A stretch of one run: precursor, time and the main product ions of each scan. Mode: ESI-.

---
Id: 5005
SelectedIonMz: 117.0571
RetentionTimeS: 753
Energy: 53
mz: [71.0504, 99.9270, 117.0570]
h: [77, 100, 90]

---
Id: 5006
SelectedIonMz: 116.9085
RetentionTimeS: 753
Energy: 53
mz: [55.7735, 62.4942, 74.5403, 99.9269, 100.6471]
h: [30, 30, 32, 100, 37]

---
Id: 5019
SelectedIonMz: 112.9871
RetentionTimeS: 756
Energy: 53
mz: [62.9777, 68.9958, 83.3018, 85.4024, 85.5522, 102.4907, 103.8960, 105.4877]
h: [17, 100, 16, 16, 16, 18, 20, 17]

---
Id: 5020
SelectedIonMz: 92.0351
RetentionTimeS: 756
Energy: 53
mz: [50.5572, 59.0379, 68.2990, 89.7001, 92.0353]
h: [7, 7, 8, 9, 100]

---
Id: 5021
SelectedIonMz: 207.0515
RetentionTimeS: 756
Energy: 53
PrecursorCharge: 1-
mz: [57.0325, 79.8759, 91.9754, 161.0467]
h: [61, 62, 100, 83]

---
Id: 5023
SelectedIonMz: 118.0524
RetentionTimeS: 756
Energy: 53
mz: [57.6647, 65.7609, 66.9612, 72.0090, 73.5415, 74.0249, 94.1616, 102.3883, 104.7646]
h: [27, 25, 24, 55, 27, 100, 26, 29, 26]

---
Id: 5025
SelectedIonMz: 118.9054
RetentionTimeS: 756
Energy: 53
mz: [73.1336, 85.8646]
h: [96, 100]

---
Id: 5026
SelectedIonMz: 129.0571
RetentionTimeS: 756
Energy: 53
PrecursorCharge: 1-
mz: [62.5682, 85.0309, 85.0664, 96.6862, 111.3436]
h: [46, 58, 100, 61, 62]

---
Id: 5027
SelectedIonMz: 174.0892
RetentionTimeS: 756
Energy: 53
mz: [61.9883, 74.9007, 89.0251, 94.8766, 101.9576, 131.0840]
h: [100, 3, 4, 3, 3, 34]

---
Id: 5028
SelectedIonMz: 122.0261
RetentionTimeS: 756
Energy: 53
mz: [59.7972, 94.0311, 110.7847]
h: [82, 100, 85]

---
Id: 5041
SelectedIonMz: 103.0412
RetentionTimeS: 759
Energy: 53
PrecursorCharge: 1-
mz: [53.9498, 57.0343, 59.0136, 73.0298, 103.0413]
h: [17, 27, 100, 36, 61]

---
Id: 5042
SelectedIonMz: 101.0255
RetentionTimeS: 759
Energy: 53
mz: [59.0138, 63.7768, 65.4961, 73.0296, 73.4956, 74.4594, 82.3835, 85.8413, 101.0257]
h: [66, 31, 37, 100, 34, 35, 36, 33, 90]

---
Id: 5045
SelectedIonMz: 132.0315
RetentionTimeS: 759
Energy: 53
mz: [69.0465, 71.0138, 88.0411, 132.0319]
h: [12, 13, 100, 33]

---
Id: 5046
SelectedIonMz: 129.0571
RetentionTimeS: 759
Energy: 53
mz: [54.4108, 64.7460, 78.1350, 81.8424, 84.9437, 110.5251, 111.4895, 112.4618, 118.8819, 122.2530]
h: [60, 67, 68, 67, 100, 77, 77, 70, 68, 76]

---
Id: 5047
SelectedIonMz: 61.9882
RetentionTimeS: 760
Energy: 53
mz: [61.9883]
h: [100]

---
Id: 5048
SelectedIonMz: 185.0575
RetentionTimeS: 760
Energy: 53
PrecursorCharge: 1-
mz: [91.9744, 96.1245, 123.1672, 141.0682, 150.8416, 150.9243, 185.0585]
h: [100, 72, 63, 100, 58, 61, 71]

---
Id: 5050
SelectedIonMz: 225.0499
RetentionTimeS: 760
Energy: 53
mz: [50.5210, 57.3831, 65.8056, 66.4568, 72.0095, 72.3476, 132.5913, 181.0609, 225.0502]
h: [28, 26, 31, 28, 32, 37, 36, 37, 100]

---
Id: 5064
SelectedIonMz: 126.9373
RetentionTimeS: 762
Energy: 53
mz: [59.0417, 67.7138, 79.8324, 82.9463, 103.2740, 118.9720]
h: [52, 51, 52, 100, 70, 68]

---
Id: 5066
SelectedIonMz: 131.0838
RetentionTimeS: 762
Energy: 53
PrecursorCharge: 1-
mz: [88.0410, 91.9722, 91.9769, 114.0207, 115.0051]
h: [100, 27, 24, 18, 28]

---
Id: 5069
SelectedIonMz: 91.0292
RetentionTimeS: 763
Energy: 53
mz: [66.2174, 67.6414, 69.1470, 71.3963, 72.0896, 91.0296]
h: [27, 23, 29, 23, 24, 100]

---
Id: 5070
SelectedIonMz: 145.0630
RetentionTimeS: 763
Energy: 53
mz: [54.8867, 58.8071, 60.5558, 65.2696, 67.1758, 79.0061, 98.9659, 145.0640]
h: [40, 41, 54, 51, 38, 42, 56, 100]

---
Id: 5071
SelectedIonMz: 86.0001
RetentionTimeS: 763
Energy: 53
mz: [58.6898, 63.7950, 76.1362, 77.0831, 86.0003]
h: [32, 30, 32, 30, 100]

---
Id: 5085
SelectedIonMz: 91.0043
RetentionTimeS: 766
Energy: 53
mz: [53.7772, 59.5533, 74.9277, 75.5866, 81.7877]
h: [90, 92, 96, 89, 100]

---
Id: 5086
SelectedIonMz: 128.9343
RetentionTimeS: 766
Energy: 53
mz: [54.0834, 56.7432, 60.3991, 68.7265, 77.6103, 84.0568, 90.2382, 94.0216, 108.6809, 108.7135]
h: [69, 73, 70, 76, 87, 86, 100, 84, 83, 80]

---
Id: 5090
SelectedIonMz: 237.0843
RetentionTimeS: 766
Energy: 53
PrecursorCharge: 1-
mz: [52.8073, 61.9882, 63.4265, 88.8193, 91.7589, 98.5572, 144.9114, 196.7917]
h: [25, 100, 29, 36, 32, 33, 35, 34]

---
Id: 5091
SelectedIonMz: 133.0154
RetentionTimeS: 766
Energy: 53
mz: [71.0139, 91.9781, 115.0052, 133.0160]
h: [86, 37, 100, 38]

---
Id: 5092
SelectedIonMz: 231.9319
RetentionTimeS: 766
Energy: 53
mz: [59.0739, 81.9226, 85.1091, 99.0763, 99.9268, 131.0838, 140.9226]
h: [57, 67, 67, 83, 90, 100, 71]

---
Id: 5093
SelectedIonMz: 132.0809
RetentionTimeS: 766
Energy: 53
mz: [88.0410, 115.0049]
h: [100, 21]

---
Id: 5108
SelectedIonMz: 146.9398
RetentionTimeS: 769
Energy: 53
mz: [50.0210, 61.9884, 67.9273, 87.9258, 91.9739, 93.9015]
h: [43, 100, 47, 66, 63, 43]

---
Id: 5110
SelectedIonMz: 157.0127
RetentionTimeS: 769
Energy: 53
mz: [52.4791, 81.8436, 89.0251, 129.6100, 143.9291]
h: [26, 29, 100, 29, 34]

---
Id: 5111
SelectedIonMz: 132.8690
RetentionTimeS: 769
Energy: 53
mz: [57.1761, 132.8693]
h: [17, 100]

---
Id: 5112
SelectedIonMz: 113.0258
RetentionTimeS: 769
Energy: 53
mz: [50.9759, 68.9960, 85.0300, 92.1113]
h: [18, 100, 35, 18]

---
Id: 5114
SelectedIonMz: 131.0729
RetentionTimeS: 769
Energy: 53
mz: [83.0621, 84.8896, 85.0666, 113.0735, 123.9548]
h: [100, 40, 81, 57, 43]

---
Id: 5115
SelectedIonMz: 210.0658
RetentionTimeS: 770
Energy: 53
mz: [59.0688, 63.0540, 86.3704, 91.9754, 93.8091, 98.4542]
h: [71, 69, 73, 100, 73, 73]

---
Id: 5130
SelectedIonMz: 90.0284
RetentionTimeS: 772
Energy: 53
mz: [62.5472, 73.1204, 80.3615, 85.1550, 90.0285]
h: [4, 4, 4, 4, 100]

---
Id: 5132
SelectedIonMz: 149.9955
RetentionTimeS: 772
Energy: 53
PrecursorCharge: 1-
mz: [67.1320, 70.9117, 79.1755, 86.8741, 149.9961]
h: [46, 45, 43, 43, 100]

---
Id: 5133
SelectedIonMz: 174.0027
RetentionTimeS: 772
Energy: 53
mz: [61.9883, 131.0839]
h: [28, 100]

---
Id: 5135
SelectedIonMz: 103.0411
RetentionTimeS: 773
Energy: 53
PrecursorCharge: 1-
mz: [72.0092, 74.0250, 78.8964, 83.0919]
h: [77, 100, 38, 41]

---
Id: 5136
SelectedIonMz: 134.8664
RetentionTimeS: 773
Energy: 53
mz: [72.9934, 75.0090, 89.0251, 134.8668]
h: [13, 55, 15, 100]

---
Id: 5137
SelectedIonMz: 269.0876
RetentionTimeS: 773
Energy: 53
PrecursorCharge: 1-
mz: [63.9464, 63.9836, 85.0710, 89.0251, 95.9584, 123.9632, 261.1196]
h: [35, 32, 36, 100, 37, 45, 41]

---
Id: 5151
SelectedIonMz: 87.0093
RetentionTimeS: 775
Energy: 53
mz: [61.5384, 67.5091, 87.0094]
h: [19, 15, 100]

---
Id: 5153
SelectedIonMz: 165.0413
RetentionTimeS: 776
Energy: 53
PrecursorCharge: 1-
mz: [50.5289, 53.6543, 75.0090, 83.2645, 93.4004, 165.0424]
h: [17, 17, 100, 18, 18, 52]

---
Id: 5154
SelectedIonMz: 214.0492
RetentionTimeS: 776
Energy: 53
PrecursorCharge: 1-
mz: [61.9024, 78.9594, 96.8870, 112.1451, 140.0132, 161.0508, 209.0300, 214.0492]
h: [2, 100, 2, 2, 16, 3, 2, 13]

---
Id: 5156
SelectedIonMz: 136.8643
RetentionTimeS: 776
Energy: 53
mz: [51.0105, 91.9743, 93.0355, 136.8639]
h: [17, 30, 89, 100]

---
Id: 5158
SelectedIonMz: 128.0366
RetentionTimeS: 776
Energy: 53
mz: [64.3429, 106.7243, 128.0364]
h: [44, 43, 100]

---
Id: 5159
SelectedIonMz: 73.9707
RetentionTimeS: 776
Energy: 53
mz: [53.1040, 53.6773, 56.0682, 60.0131, 73.9707]
h: [82, 62, 69, 66, 100]

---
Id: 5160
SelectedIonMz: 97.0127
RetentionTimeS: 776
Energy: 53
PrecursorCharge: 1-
mz: [55.4903, 59.8972, 60.2298, 61.6362, 73.7550, 78.9594, 84.0758, 87.5361]
h: [58, 66, 67, 59, 69, 100, 80, 85]

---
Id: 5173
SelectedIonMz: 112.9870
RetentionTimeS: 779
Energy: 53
mz: [68.9958, 80.0127, 85.0300, 98.9429]
h: [100, 17, 26, 18]

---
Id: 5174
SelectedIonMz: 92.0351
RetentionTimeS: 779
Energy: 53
mz: [50.3606, 53.5178, 57.4884, 59.1069, 65.2223, 70.5078, 92.0352]
h: [10, 9, 8, 9, 9, 12, 100]

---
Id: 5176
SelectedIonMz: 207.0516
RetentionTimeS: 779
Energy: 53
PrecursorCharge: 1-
mz: [53.9942, 66.9417, 91.9744, 107.0557, 120.9429, 130.8317, 144.8931]
h: [67, 71, 100, 75, 70, 69, 83]

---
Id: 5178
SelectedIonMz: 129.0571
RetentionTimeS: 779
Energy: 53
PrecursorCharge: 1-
mz: [54.0917, 58.3419, 91.9753, 120.8207]
h: [39, 39, 100, 45]

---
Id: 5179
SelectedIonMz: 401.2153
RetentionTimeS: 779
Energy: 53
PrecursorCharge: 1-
mz: [63.8875, 96.0099, 131.0838, 401.2152]
h: [16, 26, 83, 100]

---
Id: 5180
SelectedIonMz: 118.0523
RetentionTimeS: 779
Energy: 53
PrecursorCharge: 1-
mz: [59.7683, 59.7720, 72.0093, 74.0250, 92.6583, 108.5000, 118.0526]
h: [47, 42, 48, 100, 49, 42, 51]

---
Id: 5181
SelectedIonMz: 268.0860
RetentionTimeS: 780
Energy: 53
mz: [62.4993, 64.2539, 100.8081, 166.9346, 186.4251, 226.2883, 268.0862]
h: [35, 36, 42, 45, 42, 42, 100]

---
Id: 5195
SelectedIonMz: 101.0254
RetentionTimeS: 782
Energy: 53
mz: [59.0137, 73.0297, 75.0091, 101.0253]
h: [91, 100, 36, 47]

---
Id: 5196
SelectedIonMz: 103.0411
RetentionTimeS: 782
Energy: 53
mz: [57.0344, 59.0138, 73.0294, 103.0412]
h: [23, 100, 45, 67]

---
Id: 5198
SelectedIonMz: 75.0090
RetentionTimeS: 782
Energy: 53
mz: [50.9264, 63.5566, 75.0089]
h: [7, 7, 100]

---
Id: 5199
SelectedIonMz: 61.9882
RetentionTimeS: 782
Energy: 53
mz: [61.9883]
h: [100]

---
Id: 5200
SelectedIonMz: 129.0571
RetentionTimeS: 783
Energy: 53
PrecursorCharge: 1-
mz: [53.3285, 54.5278, 55.3658, 55.5621, 58.5751, 61.5264, 76.2801, 77.1557, 84.9436, 124.6012]
h: [58, 46, 48, 48, 46, 55, 50, 63, 100, 58]

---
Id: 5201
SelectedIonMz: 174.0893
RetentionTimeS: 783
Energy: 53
mz: [54.4111, 55.3468, 61.9883, 91.9772, 111.2181, 114.5279, 122.2297, 131.0838, 162.6502]
h: [6, 6, 100, 6, 6, 6, 6, 51, 6]

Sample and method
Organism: Rattus norvegicus
MS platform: Thermo Q Exactive Orbitrap
Treatment: vehicle (saline)
Time: 3 weeks treatment
Material: serum
Health: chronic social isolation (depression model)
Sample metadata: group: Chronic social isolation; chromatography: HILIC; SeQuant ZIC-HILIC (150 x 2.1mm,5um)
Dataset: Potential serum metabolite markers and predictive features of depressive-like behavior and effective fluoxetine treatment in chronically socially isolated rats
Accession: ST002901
